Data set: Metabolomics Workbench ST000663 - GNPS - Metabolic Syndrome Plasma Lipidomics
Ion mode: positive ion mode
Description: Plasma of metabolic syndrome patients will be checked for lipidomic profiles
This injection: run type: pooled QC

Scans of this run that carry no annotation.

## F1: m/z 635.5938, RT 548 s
263.238:5 337.268:33 337.278:9 354.376:18 369.355:12 617.577:100 617.606:64 617.650:16

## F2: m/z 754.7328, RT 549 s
59.064:11 88.115:26 184.078:5 264.275:23 367.329:13 523.477:100 613.553:61 694.501:9 696.636:18 737.485:19 754.728:56

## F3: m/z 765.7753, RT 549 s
88.115:3 102.129:54 310.306:8 319.192:8 369.362:1 446.364:15 464.381:5 580.532:37 646.635:18 703.494:6 765.770:100

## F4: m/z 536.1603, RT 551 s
147.064:8 281.049:94 299.060:24 326.961:38 341.025:9 415.029:5 415.051:14 503.113:26 519.124:40 536.167:100

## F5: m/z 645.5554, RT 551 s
98.985:3 135.114:8 147.121:7 173.129:3 189.164:5 217.198:5 243.205:4 259.238:5 273.253:9 277.219:16 281.182:5 367.340:8 369.352:92 645.556:100

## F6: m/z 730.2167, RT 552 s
207.032:28 223.062:45 266.997:24 281.047:49 297.083:44 341.007:21 341.026:17 355.071:89 371.100:100 429.089:50 445.122:39 503.110:30 730.208:39 730.226:30

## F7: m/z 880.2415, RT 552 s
223.063:13 267.001:25 281.055:34 297.087:12 355.070:100 356.071:11 371.099:42 372.108:10 373.109:10 429.093:39 430.079:12 503.118:12 589.482:13 862.796:32

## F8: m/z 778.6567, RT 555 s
209.012:3 221.047:11 237.042:8 239.058:3 461.295:4 473.330:15 479.299:3 491.338:19 507.330:4 725.612:3 731.591:4 743.617:93 761.631:27 778.655:100

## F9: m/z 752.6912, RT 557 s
88.077:3 88.114:43 661.656:1 734.615:4 752.685:100

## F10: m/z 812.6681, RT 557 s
184.073:12 337.278:5 515.404:11 517.423:21 539.440:5 545.453:8 571.471:3 573.489:5 597.459:3 597.480:9 599.499:8 627.514:3 795.625:5 812.670:100

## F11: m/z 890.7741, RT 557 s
261.224:8 317.249:3 573.484:25 575.509:16 577.515:18 591.491:5 599.500:25 601.513:14 617.503:5 808.578:6 837.725:7 855.742:100 873.736:7 890.773:61

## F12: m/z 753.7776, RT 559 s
88.077:3 88.114:100 89.119:9 362.281:3 363.283:4 369.358:6 370.341:6 648.663:17 666.669:27 671.597:9 718.670:10 736.679:16 753.783:87

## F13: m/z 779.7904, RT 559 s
102.129:11 221.047:6 222.049:7 369.351:10 370.357:13 473.325:9 474.330:13 491.337:11 492.334:8 732.584:6 743.443:6 744.618:100 762.628:33 779.799:30

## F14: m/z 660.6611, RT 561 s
255.229:3 264.269:37 278.285:1 282.277:6 292.303:6 369.346:15 370.353:7 371.360:2 371.373:11 387.358:11 387.378:3 642.663:13 643.589:12 660.660:100

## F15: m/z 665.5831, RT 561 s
161.132:5 175.150:4 243.210:8 367.338:7 369.351:100 370.356:38 383.338:4 385.342:13 553.337:6 609.390:7 647.544:5 648.533:7 648.576:17 665.580:98

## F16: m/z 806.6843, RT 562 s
184.072:11 414.275:5 443.033:4 533.425:4 551.500:4 575.501:100 577.508:8 623.494:5 746.575:15 747.463:4 747.492:4 771.646:18 788.758:4 806.688:84

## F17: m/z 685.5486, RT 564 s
317.207:6 356.069:2 367.334:23 368.339:26 369.347:1 370.359:2 385.347:1 429.091:1 430.093:2 468.407:1 650.578:3 668.599:2 683.426:1 685.548:100

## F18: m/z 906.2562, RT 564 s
221.083:3 266.999:1 281.051:4 295.102:1 341.017:5 355.069:13 359.027:1 415.037:2 429.086:20 489.052:1 503.104:2 577.127:1 889.222:1 906.255:100

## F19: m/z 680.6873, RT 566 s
263.236:5 312.328:6 337.272:66 339.289:5 369.351:34 495.264:7 551.327:8 607.388:10 645.613:97 662.677:64 663.452:32 663.573:6 663.626:49 680.687:100

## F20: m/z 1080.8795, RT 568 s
239.240:2 369.351:18 385.234:1 397.255:3 413.266:4 414.275:3 421.246:2 677.498:24 689.599:1 690.592:3 1045.868:2 1063.863:2 1063.911:1 1080.869:100

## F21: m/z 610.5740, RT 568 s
83.084:4 221.086:18 266.999:10 309.278:100 309.315:3 326.970:12 337.312:91 355.068:26 355.085:8 575.500:10 610.574:51

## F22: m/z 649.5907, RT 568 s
88.113:6 135.118:3 149.147:3 264.237:6 279.232:5 361.310:9 367.322:8 369.349:7 371.364:12 373.311:4 384.332:4 552.480:5 562.407:20 649.586:100

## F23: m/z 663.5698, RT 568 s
161.131:1 277.216:3 295.226:13 337.273:8 369.350:25 407.319:3 407.367:2 495.267:3 551.326:3 562.396:1 607.386:3 645.613:9 646.608:4 663.565:100

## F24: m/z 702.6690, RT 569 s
184.076:2 341.020:2 369.358:2 371.098:2 445.124:6 684.544:2 685.488:1 702.670:100

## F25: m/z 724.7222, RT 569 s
156.136:7 203.178:5 310.310:11 325.309:29 328.317:6 407.364:70 423.362:10 425.383:6 440.406:20 688.694:8 689.624:79 706.700:100 707.507:10 707.559:7

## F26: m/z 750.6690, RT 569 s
88.113:23 163.074:2 453.387:5 453.408:3 477.388:5 491.405:4 493.413:2 507.430:4 522.520:2 540.527:3 575.515:2 714.686:2 732.715:9 750.667:100

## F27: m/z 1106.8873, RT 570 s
161.134:1 263.237:1 359.256:1 369.351:37 385.235:1 403.247:2 421.255:3 423.279:1 685.497:2 703.510:38 1071.836:5 1071.871:1 1089.879:3 1106.887:100

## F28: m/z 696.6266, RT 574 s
161.133:3 187.147:3 311.224:3 369.350:48 381.351:62 397.346:14 399.362:85 579.527:8 581.539:80 661.586:8 678.695:10 679.561:16 679.605:20 696.624:100

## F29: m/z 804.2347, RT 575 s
223.064:20 281.049:23 297.085:18 341.017:19 355.069:75 371.101:72 413.263:18 429.092:23 445.119:24 522.524:53 523.522:100 541.537:31 785.752:37 804.227:76

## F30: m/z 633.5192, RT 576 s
102.131:5 135.116:1 223.060:2 233.230:2 242.278:2 243.188:8 264.268:5 265.184:5 369.344:37 461.401:4 615.503:5 633.514:100

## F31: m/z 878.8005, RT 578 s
557.478:28 559.472:100 577.494:23 577.514:31 579.500:45 583.467:43 603.535:28 605.496:45 667.272:24 818.545:89 818.577:28 843.766:89 861.786:27 878.808:49

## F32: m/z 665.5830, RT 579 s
277.217:21 295.229:10 296.326:4 339.284:9 369.353:64 383.337:100 647.627:18 647.673:12 648.533:15 648.550:15 665.578:92

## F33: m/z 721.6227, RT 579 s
59.064:9 59.075:2 184.079:12 313.144:9 319.199:9 451.229:13 580.538:18 721.618:100

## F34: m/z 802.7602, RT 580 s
184.072:5 264.270:20 502.498:23 503.415:6 505.436:5 520.503:10 522.529:10 545.462:18 561.499:6 573.492:7 575.511:6 601.514:7 784.752:100 802.760:57

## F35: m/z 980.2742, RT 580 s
221.084:3 281.052:7 295.103:2 299.063:2 341.018:4 355.069:10 359.030:1 369.123:1 415.037:2 429.089:13 503.107:12 963.243:2 963.736:1 980.274:100

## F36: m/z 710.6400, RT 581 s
243.215:5 255.210:12 367.339:5 369.353:20 370.359:31 371.357:6 393.344:7 395.366:39 411.358:19 413.374:83 675.601:27 692.686:5 693.621:44 710.633:100

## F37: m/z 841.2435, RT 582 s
223.063:11 266.998:10 281.051:21 297.081:11 341.020:19 355.069:62 359.023:6 371.099:61 429.090:31 445.123:31 503.102:8 573.481:15 575.509:5 841.242:100

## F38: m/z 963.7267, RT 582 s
88.115:2 243.219:1 261.223:1 291.234:8 337.273:1 347.256:5 595.468:11 597.486:16 655.451:1 655.489:11 673.490:1 928.784:3 932.575:1 963.724:100

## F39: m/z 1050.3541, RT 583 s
88.114:24 124.997:3 184.072:94 264.267:4 613.601:7 765.630:4 793.658:19 1031.963:24 1050.354:100

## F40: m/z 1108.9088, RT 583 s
265.247:3 349.273:2 369.350:34 421.252:3 423.269:2 705.527:39 705.566:5 789.260:2 995.518:2 1073.819:2 1073.863:7 1090.933:5 1091.881:2 1108.905:100

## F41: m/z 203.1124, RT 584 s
83.000:63 101.009:100 101.948:8 111.004:24 119.020:29 119.030:7 123.083:9 142.075:7 143.021:24 143.055:52 161.066:39 161.101:15 193.111:3 203.115:50

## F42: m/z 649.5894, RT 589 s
81.073:4 121.099:3 135.118:3 145.102:2 149.134:4 247.243:11 265.253:48 281.211:2 367.335:9 369.351:4 385.344:23 562.403:13 632.521:2 649.592:100

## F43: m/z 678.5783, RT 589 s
161.130:2 189.170:6 215.180:5 243.210:5 293.216:3 369.349:100 660.711:4 661.525:3 661.554:16 661.582:12

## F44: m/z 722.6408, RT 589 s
59.064:2 88.077:1 88.114:37 259.233:3 291.234:4 369.351:8 425.372:1 425.392:5 664.602:2 704.720:9 705.490:5 705.604:5 722.637:100

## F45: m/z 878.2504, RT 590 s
223.064:13 267.000:13 281.050:32 297.082:14 299.059:8 341.016:32 355.069:100 359.027:6 371.100:89 415.035:6 429.088:45 445.119:43 503.106:12 878.255:87

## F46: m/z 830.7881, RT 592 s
261.221:5 531.436:11 533.453:100 535.469:59 545.452:7 557.451:12 559.469:38 561.486:29 571.468:59 573.485:32 585.483:12 599.502:46 795.680:9 813.692:41

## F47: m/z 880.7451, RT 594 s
337.271:4 355.071:5 357.067:2 559.469:15 561.488:3 563.533:10 583.472:5 589.554:6 621.483:3 623.505:11 845.789:6 863.696:5 863.805:2 880.733:100

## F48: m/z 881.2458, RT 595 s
355.068:13 357.072:13 371.100:10 559.476:14 563.536:100 577.516:18 589.555:74 607.560:15 623.507:16 845.792:43 863.709:12 863.779:11 863.814:21 881.253:29

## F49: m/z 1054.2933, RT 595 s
207.032:1 221.084:5 281.051:8 295.102:3 299.061:2 341.018:4 355.070:21 369.121:2 415.036:3 429.087:13 503.106:11 577.124:3 1037.266:5 1054.292:100

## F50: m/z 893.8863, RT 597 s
571.475:23 575.509:24 578.515:26 599.498:27 602.515:30 620.529:35 806.567:26 828.661:82 846.666:34 858.708:100 862.696:71 876.708:23 876.738:38 893.878:25

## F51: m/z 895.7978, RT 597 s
261.222:4 337.273:3 573.488:5 574.491:8 595.469:8 596.475:15 597.487:51 598.490:100 599.504:40 600.505:80 602.518:5 624.505:3 860.719:8 878.730:78

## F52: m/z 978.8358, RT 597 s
102.129:100 184.073:43 943.801:83 961.776:62

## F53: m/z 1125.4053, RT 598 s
88.114:100 89.116:10 184.075:6 734.756:12

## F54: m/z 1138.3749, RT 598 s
102.132:6 221.082:3 281.044:21 297.084:16 341.015:19 355.071:67 371.106:86 429.076:8 429.097:47 445.101:9 445.131:26 503.106:5 1138.383:100

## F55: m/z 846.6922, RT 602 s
547.468:44 548.475:89 549.479:100 550.488:54 551.493:43 572.474:55 573.478:84 574.490:36 575.495:52 576.507:32 577.509:33 600.505:42 601.508:57 829.715:83

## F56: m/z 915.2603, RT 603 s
88.113:100 281.050:14 341.019:8 355.071:37 371.099:26 429.087:19 445.121:16 503.115:7 601.522:15 603.535:98 897.731:8 897.757:6 898.763:5 915.269:37

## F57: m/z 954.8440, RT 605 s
102.129:35 281.051:31 341.017:28 355.069:100 356.070:56 357.067:50 371.101:87 372.101:52 373.097:47 429.088:38 430.088:26 431.087:26 445.119:39 446.120:25

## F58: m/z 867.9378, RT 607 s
88.114:18 535.459:22 535.475:30 537.460:22 537.487:99 550.526:30 559.477:57 561.483:23 573.487:84 575.500:100 587.525:62 597.491:24 608.568:47 832.755:9

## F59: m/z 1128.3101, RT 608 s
221.084:4 281.051:5 295.103:3 299.061:1 341.017:3 355.070:16 369.121:2 415.035:2 429.088:18 503.106:7 577.123:2 651.143:1 1111.285:5 1128.309:100

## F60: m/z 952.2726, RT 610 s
266.997:10 281.049:16 297.075:7 299.061:6 341.014:21 355.069:70 371.101:57 415.039:6 429.087:23 445.121:31 503.095:6 916.846:5 934.841:5 952.269:100

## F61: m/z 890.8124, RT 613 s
88.114:20 264.268:1 575.506:5 577.522:5 579.531:12 586.584:2 590.505:1 603.539:2 789.622:2 872.835:1 873.739:5 873.828:2 887.963:1 890.807:100

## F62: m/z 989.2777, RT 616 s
223.067:6 266.999:6 281.050:16 297.089:9 299.063:9 341.018:24 355.071:57 371.101:56 415.042:6 429.088:26 445.122:35 503.112:10 519.146:8 989.281:100

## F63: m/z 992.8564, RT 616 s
88.113:14 281.050:8 355.069:15 356.072:9 357.068:15 371.099:25 372.102:16 373.101:12 429.091:17 431.081:7 445.127:12 446.114:8 954.709:10 992.862:100

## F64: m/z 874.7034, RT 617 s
263.236:4 573.484:6 574.489:17 575.499:53 576.504:100 577.507:96 578.518:17 579.522:16 599.501:22 600.504:75 601.508:81 839.736:6 856.741:6 857.745:57

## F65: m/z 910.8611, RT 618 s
264.268:17 561.486:10 563.499:20 589.516:50 611.499:18 612.606:23 613.517:27 615.533:11 623.496:14 625.520:10 637.518:12 651.532:21 892.844:100 893.757:36

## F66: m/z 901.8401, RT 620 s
598.487:11 599.494:28 600.501:53 601.508:76 602.516:95 603.523:100 604.527:93 605.538:37 606.541:26 626.520:7 627.520:11 628.525:10 866.753:11 884.763:95

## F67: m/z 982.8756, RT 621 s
60.083:1 88.112:1 102.128:26 589.522:1 599.486:1 656.486:1 848.744:1 866.735:1 905.659:1 965.725:8 965.789:1 979.699:1 982.871:100

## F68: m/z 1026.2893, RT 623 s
102.130:4 116.142:4 195.036:11 281.053:13 299.061:5 341.018:15 355.069:50 371.103:50 429.089:24 445.117:26 503.105:12 519.140:5 929.739:17 1026.294:100

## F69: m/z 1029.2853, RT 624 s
281.047:6 355.070:30 356.073:13 357.068:13 358.066:7 371.099:31 372.098:17 373.100:15 430.095:6 445.117:14 446.117:14 447.119:8 503.101:8 1029.292:100

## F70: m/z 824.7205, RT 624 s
211.205:3 523.470:10 524.472:22 525.478:17 549.485:31 550.489:89 551.494:100 552.506:28 553.509:27 577.516:7 578.522:21 579.522:28 807.739:3

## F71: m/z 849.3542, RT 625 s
239.237:2 263.237:3 313.273:2 549.487:12 551.502:61 552.506:5 575.501:100 576.508:13 577.517:9 603.532:3

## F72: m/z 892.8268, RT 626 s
88.114:20 323.096:3 575.370:2 577.514:5 591.374:3 605.554:3 827.664:9 845.662:10 857.705:10 857.744:4 874.862:7 875.704:7 875.763:2 892.819:100

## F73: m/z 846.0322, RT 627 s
184.072:13 537.479:13 546.564:5 547.511:50 548.510:100 549.519:5 550.512:9 551.507:11 599.513:8 600.498:16 600.518:5 758.567:76 828.745:31 828.811:11

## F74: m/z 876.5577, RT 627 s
263.236:3 265.252:3 575.502:42 576.506:86 577.515:62 578.522:82 579.525:25 601.517:42 602.522:100 603.525:32 604.538:3 840.755:2 858.761:11 859.766:6

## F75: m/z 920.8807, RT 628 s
88.113:100 89.116:17 102.129:83 575.495:4 578.520:7 664.449:4 917.897:4

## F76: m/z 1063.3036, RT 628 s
223.055:3 223.069:3 268.977:4 281.050:14 297.082:6 299.063:3 341.015:13 355.070:52 371.100:52 429.087:19 445.122:36 503.111:15 519.135:4 1063.298:100

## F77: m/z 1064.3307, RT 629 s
266.999:9 281.052:30 297.084:12 341.018:25 355.068:86 356.072:25 357.068:8 371.102:100 372.102:27 429.087:45 430.091:14 445.119:49 446.120:19 503.106:17

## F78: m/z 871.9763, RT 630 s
537.485:56 563.510:100 573.484:31 574.494:46 574.523:26 574.591:46 575.505:26 576.502:47 577.522:50 598.495:52 600.503:21 784.581:65 854.721:34 854.763:27

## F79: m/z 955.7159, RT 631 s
263.235:5 265.252:6 575.491:18 577.523:13 599.498:79 601.515:80 603.532:100 605.545:21 627.529:14 867.732:6 883.755:13 883.805:6 900.795:7 938.851:7

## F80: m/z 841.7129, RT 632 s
147.120:2 161.138:5 175.150:3 205.195:2 215.184:3 217.203:4 219.202:2 229.196:5 257.227:5 259.240:6 261.250:6 287.271:3 369.355:47 841.724:100

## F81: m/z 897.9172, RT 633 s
88.114:15 239.244:10 561.487:28 561.508:10 563.496:44 565.512:100 575.497:87 576.499:11 577.509:26 589.513:99 600.496:12 603.538:36 810.613:12 880.832:10

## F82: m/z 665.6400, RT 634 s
135.117:2 147.117:3 161.133:4 243.210:2 369.351:74 370.355:100

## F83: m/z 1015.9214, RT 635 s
102.128:4 182.134:1 243.212:3 369.354:35 578.508:2 855.732:6 856.744:2 857.759:13 881.751:4 910.903:1 933.801:3 1015.916:100

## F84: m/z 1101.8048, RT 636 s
281.052:11 341.014:12 355.068:23 356.068:15 371.100:32 372.102:9 373.098:7 429.083:7 429.099:6 445.118:20 519.152:8 577.517:6 1041.780:16 1101.810:100

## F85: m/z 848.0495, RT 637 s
547.511:36 548.508:66 549.500:14 549.528:66 550.525:100 551.491:28 551.509:30 588.538:19 601.523:13 602.506:34 760.569:10 760.599:32 830.765:33 830.828:26

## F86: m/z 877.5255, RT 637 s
265.253:2 575.503:18 576.506:6 577.517:100 578.522:34 579.532:15 580.536:6 603.533:72 604.537:27 859.776:2

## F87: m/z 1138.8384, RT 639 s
281.052:25 341.018:20 355.070:83 356.070:31 357.067:14 371.099:100 372.100:34 373.098:18 429.088:50 430.088:19 445.118:49 446.121:23 447.118:12 503.104:18

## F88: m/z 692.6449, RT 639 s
147.117:2 161.133:3 369.351:42 370.355:100 371.360:61 675.599:2

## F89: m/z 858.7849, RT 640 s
559.502:8 561.476:2 561.520:74 563.535:14 573.484:3 585.520:3 585.548:3 589.546:3 591.565:4 599.507:23 601.504:10 841.763:28 841.795:6 858.780:100

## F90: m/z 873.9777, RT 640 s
574.489:23 575.500:100 576.501:94 576.525:61 599.515:60 600.504:66 601.509:13 602.513:13 758.551:15 772.571:24 786.581:35 786.598:85 856.753:72 856.850:52

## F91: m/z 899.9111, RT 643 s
600.485:37 601.532:87 602.527:100 882.772:45
